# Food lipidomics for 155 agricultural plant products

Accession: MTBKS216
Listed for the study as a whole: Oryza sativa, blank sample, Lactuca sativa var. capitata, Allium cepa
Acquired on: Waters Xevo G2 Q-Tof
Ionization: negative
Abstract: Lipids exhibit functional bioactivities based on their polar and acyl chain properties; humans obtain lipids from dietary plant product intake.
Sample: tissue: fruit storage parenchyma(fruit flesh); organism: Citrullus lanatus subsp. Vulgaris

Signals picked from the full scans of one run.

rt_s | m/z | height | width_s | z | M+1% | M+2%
4 | 162.839 | 5.8e2 | 9 | - | - | -
7 | 176.844 | 6.2e2 | 3 | - | - | -
8 | 189.857 | 6.8e2 | 7 | - | - | -
10 | 160.842 | 7.0e2 | 2 | - | - | -
10 | 219.844 | 5.6e2 | 4 | - | - | -
10 | 187.861 | 9.9e2 | 3 | - | - | -
11 | 243.897 | 5.9e2 | 2 | - | - | -
12 | 187.859 | 6.5e2 | 1 | - | - | -
12 | 109.039 | 6.7e2 | 9 | - | - | -
13 | 210.950 | 6.0e2 | 4 | - | - | -
13 | 377.086 | 9.0e3 | 9 | 1 | 17 | -
13 | 737.149 | 7.4e2 | 5 | - | - | -
14 | 404.105 | 1.0e4 | 8 | 1 | 16 | -
14 | 684.231 | 3.5e3 | 7 | - | - | -
16 | 341.109 | 1.5e5 | 7 | 1 | 16 | -
16 | 179.056 | 2.2e4 | 7 | - | - | -
16 | 387.115 | 2.0e4 | 7 | - | - | -
16 | 113.023 | 1.2e4 | 7 | - | - | -
16 | 101.024 | 7.3e3 | 7 | - | - | -
16 | 173.008 | 7.1e3 | 6 | - | - | -
16 | 143.035 | 7.0e3 | 8 | - | - | -
16 | 142.998 | 6.0e3 | 6 | - | - | -
16 | 161.046 | 5.1e3 | 7 | - | - | -
16 | 112.987 | 4.0e3 | 6 | - | - | -
16 | 164.071 | 3.6e3 | 6 | - | - | -
16 | 299.077 | 2.4e3 | 6 | - | - | -
16 | 217.029 | 6.9e2 | 7 | - | - | -
18 | 215.031 | 2.8e3 | 8 | - | - | -
20 | 379.082 | 3.9e3 | 9 | - | - | -
20 | 178.842 | 2.7e3 | 6 | - | - | -
20 | 180.839 | 1.7e3 | 9 | - | - | -
20 | 176.843 | 1.5e3 | 6 | - | - | -
22 | 160.843 | 7.2e2 | 3 | - | - | -
23 | 341.106 | 6.9e2 | 1 | - | - | -
24 | 162.840 | 6.2e2 | 3 | - | - | -
25 | 182.921 | 7.6e2 | 3 | - | - | -
25 | 132.870 | 6.9e2 | 3 | - | - | -
25 | 180.924 | 6.8e2 | 2 | - | - | -
25 | 134.867 | 6.3e2 | 2 | - | - | -
25 | 341.054 | 5.6e2 | 2 | - | - | -
27 | 187.861 | 7.0e2 | 3 | - | - | -
27 | 141.869 | 6.0e2 | 6 | - | - | -
27 | 180.842 | 7.4e2 | 3 | - | - | -
27 | 176.846 | 8.0e2 | 2 | - | - | -
30 | 214.880 | 5.9e2 | 9 | - | - | -
31 | 180.841 | 6.6e2 | 8 | - | - | -
31 | 210.952 | 6.2e2 | 3 | - | - | -
33 | 219.846 | 8.1e2 | 4 | - | - | -
33 | 160.842 | 5.7e2 | 7 | - | - | -
34 | 189.857 | 6.0e2 | 4 | - | - | -
35 | 178.841 | 1.2e3 | 8 | - | - | -
35 | 178.845 | 8.1e2 | 3 | - | - | -
36 | 219.847 | 6.2e2 | 2 | - | - | -
37 | 160.843 | 5.7e2 | 3 | - | - | -
38 | 221.845 | 5.9e2 | 7 | - | - | -
38 | 197.811 | 5.6e2 | 2 | - | - | -
39 | 199.804 | 5.7e2 | 2 | - | - | -
40 | 214.883 | 5.8e2 | 3 | - | - | -
40 | 189.859 | 5.8e2 | 5 | - | - | -
41 | 197.808 | 6.6e2 | 21 | - | - | -
41 | 178.842 | 1.4e3 | 7 | - | - | -
42 | 168.888 | 7.3e2 | 8 | - | - | -
42 | 141.868 | 5.7e2 | 7 | - | - | -
42 | 219.847 | 7.0e2 | 8 | - | - | -
43 | 176.841 | 6.5e2 | 3 | - | - | -
43 | 162.841 | 5.6e2 | 3 | - | - | -
43 | 180.840 | 6.4e2 | 7 | - | - | -
46 | 109.041 | 6.0e2 | 3 | - | - | -
47 | 219.847 | 6.8e2 | 15 | - | - | -
48 | 178.841 | 1.4e3 | 2 | - | - | -
48 | 257.820 | 6.1e2 | 2 | - | - | -
48 | 187.863 | 1.1e3 | 2 | - | - | -
51 | 178.843 | 1.3e3 | 4 | - | - | -
51 | 189.860 | 7.4e2 | 4 | - | - | -
54 | 176.844 | 8.5e2 | 5 | - | - | -
54 | 141.867 | 5.7e2 | 4 | - | - | -
55 | 187.862 | 8.9e2 | 11 | - | - | -
55 | 168.887 | 6.6e2 | 4 | - | - | -
56 | 189.860 | 6.9e2 | 2 | - | - | -
60 | 221.841 | 6.0e2 | 5 | - | - | -
60 | 197.808 | 7.2e2 | 4 | - | - | -
60 | 109.040 | 6.4e2 | 9 | - | - | -
60 | 195.810 | 8.1e2 | 3 | - | - | -
61 | 180.840 | 9.1e2 | 7 | - | - | -
61 | 187.860 | 8.4e2 | 2 | - | - | -
62 | 168.887 | 6.6e2 | 5 | - | - | -
64 | 160.842 | 5.9e2 | 4 | - | - | -
64 | 219.846 | 8.2e2 | 4 | - | - | -
71 | 219.845 | 6.1e2 | 2 | - | - | -
72 | 187.862 | 9.3e2 | 14 | - | - | -
73 | 187.859 | 8.9e2 | 4 | - | - | -
73 | 214.882 | 6.4e2 | 2 | - | - | -
73 | 176.843 | 1.1e3 | 14 | - | - | -
74 | 255.821 | 6.1e2 | 4 | - | - | -
75 | 189.857 | 6.0e2 | 12 | - | - | -
76 | 180.839 | 7.4e2 | 7 | - | - | -
77 | 109.040 | 7.2e2 | 5 | - | - | -
79 | 197.807 | 6.4e2 | 9 | - | - | -
81 | 187.860 | 9.7e2 | 8 | - | - | -
81 | 189.858 | 6.4e2 | 4 | - | - | -
81 | 162.839 | 6.2e2 | 7 | - | - | -
82 | 195.811 | 7.6e2 | 6 | - | - | -
82 | 180.842 | 5.9e2 | 4 | - | - | -
84 | 197.810 | 6.1e2 | 5 | - | - | -
84 | 178.840 | 1.2e3 | 2 | - | - | -
85 | 178.843 | 1.2e3 | 3 | - | - | -
86 | 176.843 | 9.2e2 | 4 | - | - | -
86 | 219.845 | 1.1e3 | 6 | - | - | -
87 | 221.842 | 5.5e2 | 9 | - | - | -
88 | 178.840 | 1.4e3 | 3 | - | - | -
88 | 197.807 | 7.7e2 | 7 | - | - | -
88 | 180.839 | 8.9e2 | 4 | - | - | -
89 | 109.039 | 6.2e2 | 3 | - | - | -
91 | 219.849 | 6.2e2 | 3 | - | - | -
91 | 195.811 | 7.7e2 | 5 | - | - | -
91 | 176.845 | 6.9e2 | 3 | - | - | -
92 | 189.858 | 6.7e2 | 7 | - | - | -
93 | 162.839 | 6.2e2 | 4 | - | - | -
94 | 176.843 | 1.0e3 | 13 | - | - | -
95 | 187.859 | 6.0e2 | 2 | - | - | -
95 | 299.200 | 5.6e2 | 2 | - | - | -
95 | 195.816 | 6.1e2 | 2 | - | - | -
96 | 109.041 | 8.1e2 | 3 | - | - | -
96 | 221.844 | 6.7e2 | 4 | - | - | -
98 | 160.841 | 6.1e2 | 8 | - | - | -
98 | 219.845 | 1.0e3 | 12 | - | - | -
99 | 141.868 | 6.2e2 | 3 | - | - | -
100 | 109.037 | 6.4e2 | 2 | - | - | -
101 | 180.839 | 8.5e2 | 15 | - | - | -
102 | 160.842 | 5.8e2 | 4 | - | - | -
103 | 109.041 | 7.0e2 | 3 | - | - | -
103 | 221.842 | 6.6e2 | 5 | - | - | -
104 | 109.038 | 5.7e2 | 2 | - | - | -
111 | 485.284 | 1.4e4 | 4 | 1 | 31 | 6
112 | 180.841 | 7.7e2 | 10 | - | - | -
113 | 221.841 | 6.9e2 | 6 | - | - | -
113 | 160.842 | 7.3e2 | 2 | - | - | -
115 | 187.860 | 7.0e2 | 4 | - | - | -
117 | 452.281 | 7.0e2 | 4 | 1 | 35 | -
117 | 243.903 | 5.7e2 | 1 | - | - | -
117 | 219.846 | 1.1e3 | 10 | - | - | -
118 | 195.810 | 9.1e2 | 9 | - | - | -
118 | 199.804 | 5.7e2 | 8 | - | - | -
118 | 478.294 | 7.7e2 | 3 | - | - | -
119 | 162.839 | 6.4e2 | 4 | - | - | -
119 | 195.814 | 7.3e2 | 5 | - | - | -
121 | 176.843 | 1.2e3 | 22 | - | - | -
121 | 189.860 | 8.0e2 | 2 | - | - | -
122 | 180.837 | 8.7e2 | 5 | - | - | -
123 | 221.844 | 8.6e2 | 8 | - | - | -
123 | 187.861 | 6.4e2 | 3 | - | - | -
124 | 219.843 | 8.7e2 | 3 | - | - | -
125 | 178.842 | 1.7e3 | 45 | - | - | -
127 | 187.861 | 5.7e2 | 4 | - | - | -
128 | 199.803 | 6.5e2 | 2 | - | - | -
128 | 255.821 | 5.7e2 | 3 | - | - | -
130 | 600.346 | 6.0e2 | 4 | - | - | -
130 | 493.291 | 1.0e3 | 4 | - | - | -
131 | 610.372 | 1.2e4 | 5 | 1 | 34 | 7
131 | 550.353 | 1.2e3 | 4 | - | - | -
132 | 627.361 | 1.0e3 | 5 | - | - | -
135 | 197.808 | 1.2e3 | 8 | - | - | -
135 | 600.344 | 7.6e2 | 2 | - | - | -
136 | 162.840 | 5.6e2 | 6 | - | - | -
136 | 180.840 | 7.8e2 | 22 | - | - | -
138 | 219.846 | 1.0e3 | 11 | - | - | -
138 | 255.823 | 5.6e2 | 3 | - | - | -
138 | 221.841 | 7.4e2 | 10 | - | - | -
140 | 197.810 | 9.7e2 | 2 | - | - | -
140 | 195.814 | 8.3e2 | 2 | - | - | -
142 | 219.844 | 1.0e3 | 1 | - | - | -
142 | 221.841 | 7.0e2 | 3 | - | - | -
142 | 195.810 | 1.2e3 | 6 | - | - | -
142 | 610.369 | 7.9e2 | 3 | - | - | -
143 | 199.807 | 6.1e2 | 2 | - | - | -
143 | 187.862 | 5.6e2 | 3 | - | - | -
143 | 255.822 | 8.6e2 | 4 | - | - | -
144 | 438.050 | 8.7e2 | 3 | - | - | -
144 | 440.057 | 8.6e2 | 4 | - | - | -
144 | 277.217 | 1.3e4 | 3 | 1 | 17 | -
144 | 438.060 | 1.3e3 | 3 | - | - | -
145 | 219.846 | 1.4e3 | 8 | - | - | -
145 | 221.846 | 1.0e3 | 2 | - | - | -
146 | 195.811 | 9.8e2 | 7 | - | - | -
147 | 199.805 | 6.8e2 | 3 | - | - | -
148 | 109.041 | 7.1e2 | 13 | - | - | -
148 | 255.827 | 5.7e2 | 3 | - | - | -
149 | 221.842 | 7.7e2 | 3 | - | - | -
149 | 197.808 | 1.3e3 | 25 | - | - | -
150 | 187.862 | 5.8e2 | 4 | - | - | -
151 | 221.845 | 6.2e2 | 1 | - | - | -
152 | 221.843 | 9.4e2 | 6 | - | - | -
153 | 162.838 | 8.9e2 | 3 | - | - | -
157 | 219.846 | 1.1e3 | 7 | - | - | -
157 | 109.041 | 9.4e2 | 3 | - | - | -
159 | 257.818 | 6.4e2 | 2 | - | - | -
161 | 279.233 | 1.2e4 | 3 | 1 | 24 | -
161 | 219.846 | 1.2e3 | 7 | - | - | -
161 | 442.074 | 7.7e2 | 2 | - | - | -
162 | 440.071 | 7.8e2 | 4 | - | - | -
